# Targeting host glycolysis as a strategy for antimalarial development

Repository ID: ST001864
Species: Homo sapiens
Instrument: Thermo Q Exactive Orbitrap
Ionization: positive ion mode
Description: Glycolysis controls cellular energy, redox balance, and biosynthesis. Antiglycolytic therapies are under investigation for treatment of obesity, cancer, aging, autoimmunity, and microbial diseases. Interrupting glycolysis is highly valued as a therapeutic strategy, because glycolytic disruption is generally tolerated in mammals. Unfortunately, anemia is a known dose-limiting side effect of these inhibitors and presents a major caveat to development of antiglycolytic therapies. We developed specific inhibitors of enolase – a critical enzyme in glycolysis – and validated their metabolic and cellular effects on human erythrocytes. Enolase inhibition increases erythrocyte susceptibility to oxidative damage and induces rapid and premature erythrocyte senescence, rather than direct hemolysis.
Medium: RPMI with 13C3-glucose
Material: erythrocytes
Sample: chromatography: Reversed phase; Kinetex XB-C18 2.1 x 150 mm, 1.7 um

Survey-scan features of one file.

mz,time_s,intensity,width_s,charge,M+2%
149.060,94,4.0e5,3,-,-
79.029,95,2.5e6,9,-,-
213.959,95,3.6e5,3,-,-
236.975,95,3.5e5,4,-,-
81.018,96,1.2e8,9,-,-
79.042,97,6.1e5,16,-,-
116.006,97,6.0e5,14,-,-
162.974,98,8.3e5,45,-,-
86.097,99,5.5e6,15,-,-
320.091,99,4.3e6,4,1,-
114.092,99,2.6e6,24,-,-
91.022,99,7.2e5,16,-,-
338.102,99,6.5e5,12,-,-
93.038,99,6.4e5,14,-,-
79.038,99,6.1e5,9,-,-
65.995,99,5.7e5,16,-,-
79.022,101,1.9e9,4,-,-
81.026,101,5.9e6,21,-,-
330.073,101,1.9e6,13,-,-
615.175,101,1.2e6,9,-,-
179.049,101,1.1e6,13,-,-
290.135,101,9.7e5,9,-,-
346.047,101,7.1e5,13,-,-
188.071,101,5.4e5,42,-,-
346.038,101,4.4e5,9,-,-
241.155,101,4.4e5,18,-,-
76.040,102,7.0e5,12,-,-
311.996,102,6.3e5,11,-,-
81.018,104,7.5e7,3,-,-
233.059,104,6.2e5,9,-,-
439.017,104,5.0e5,13,-,-
308.091,105,7.5e7,13,1,5
113.964,105,1.9e6,8,-,-
236.992,105,6.1e5,12,-,-
247.144,105,5.6e5,39,-,-
79.019,105,5.4e6,4,-,-
396.979,105,4.9e5,14,-,-
118.508,105,4.8e5,6,-,-
180.984,105,4.0e5,44,-,-
267.970,107,8.2e5,14,-,-
79.022,107,1.3e9,5,-,-
113.108,109,2.4e6,28,-,-
118.087,109,1.9e6,4,-,-
233.982,109,1.7e6,12,-,-
174.992,109,3.8e5,12,-,-
113.964,110,1.7e6,5,-,-
123.056,110,2.9e6,5,-,-
100.015,111,4.3e5,13,-,-
79.022,112,1.2e9,10,-,-
81.018,112,6.0e7,9,-,-
79.020,114,7.0e6,8,-,-
114.092,114,2.7e6,13,-,-
113.964,115,2.2e6,6,-,-
88.507,115,6.1e5,46,-,-
100.015,115,4.2e5,11,-,-
81.015,115,3.5e5,23,-,-
223.944,116,1.4e6,29,-,-
97.512,117,7.9e5,57,-,-
81.018,117,4.4e7,12,-,-
301.957,117,6.7e5,17,-,-
109.020,119,6.3e5,40,-,-
79.022,122,9.1e8,6,1,-
274.092,122,4.1e5,42,-,-
158.961,123,4.6e6,15,-,-
70.014,123,8.0e5,50,-,-
98.513,123,3.5e5,5,-,-
74.061,124,9.1e6,4,-,-
123.056,124,3.4e6,16,-,-
79.022,125,6.4e8,3,-,-
81.026,125,1.6e6,24,-,-
100.015,125,4.3e5,3,-,-
74.061,127,8.3e6,4,-,-
100.015,127,3.5e5,4,-,-
79.022,129,6.2e8,7,-,-
98.513,129,4.1e5,4,-,-
81.018,130,3.0e7,9,-,-
158.961,131,4.6e6,9,1,-
128.951,132,2.8e6,58,-,-
113.964,132,2.4e6,17,-,-
130.967,132,1.6e6,57,-,-
223.064,132,6.8e5,5,-,-
116.972,132,6.2e5,54,-,-
107.951,132,6.1e5,49,-,-
125.961,132,5.2e5,44,-,-
143.959,132,3.9e5,44,-,-
476.199,132,3.8e5,3,1,-
100.015,133,3.5e5,4,-,-
100.015,135,3.5e5,7,-,-
79.022,136,5.2e8,3,-,-
171.993,136,6.4e5,53,-,-
74.061,137,9.2e6,4,-,-
111.021,137,5.5e5,51,-,-
81.521,137,5.2e5,49,-,-
97.992,137,3.6e5,52,-,-
79.022,139,4.2e8,3,-,-
141.959,139,1.1e6,53,-,-
135.945,139,9.2e5,33,-,-
161.970,139,4.7e5,44,-,-
163.940,139,4.5e5,34,-,-
84.960,139,4.4e5,33,-,-
74.061,140,9.5e6,23,-,-
177.164,140,4.1e6,8,1,-
130.050,140,2.8e6,37,1,-
257.248,140,7.7e5,8,1,-
209.154,140,3.9e5,10,-,-
193.159,140,5.1e5,9,1,-
79.022,141,4.1e8,12,-,-
307.585,141,4.4e5,34,-,-
195.175,141,2.0e6,9,1,-
127.112,141,1.7e6,9,1,-
133.101,141,6.6e5,11,-,-
109.102,142,2.6e6,9,-,-
139.039,142,5.3e5,8,-,-
121.029,143,6.0e5,10,-,-
79.024,143,2.9e6,12,-,-
184.986,145,9.7e5,53,-,-
131.974,145,5.9e5,66,-,-
154.990,145,5.8e5,27,-,-
100.511,145,5.6e5,53,-,-
186.981,147,3.6e5,49,-,-
156.966,147,3.5e5,53,-,-
159.969,148,4.9e5,54,-,-
182.985,148,4.7e5,53,-,-
166.086,149,4.8e6,32,-,-
307.083,149,1.9e6,35,-,-
238.928,149,6.0e5,26,-,-
210.933,149,5.2e5,26,-,-
79.022,152,3.2e8,6,-,-
199.988,152,5.2e5,52,-,-
102.034,152,4.4e5,25,-,-
79.020,154,1.9e6,14,-,-
79.019,154,1.6e6,5,-,-
139.988,154,6.5e5,56,-,-
74.061,156,9.1e6,3,-,-
120.081,156,4.0e6,32,1,-
79.022,157,2.9e8,5,-,-
167.090,157,4.7e5,32,-,-
81.018,158,1.3e7,3,-,-
257.248,159,4.2e5,3,-,-
79.024,161,2.0e6,8,-,-
100.076,162,1.2e7,73,-,-
79.022,163,2.6e8,5,-,-
100.076,164,1.2e7,3,-,-
74.061,166,1.0e7,3,-,-
81.018,169,1.0e7,5,-,-
74.061,170,1.0e7,12,-,-
79.022,174,2.1e8,6,-,-
74.061,177,1.1e7,9,-,-
157.170,177,3.4e5,3,-,-
74.061,180,1.0e7,2,-,-
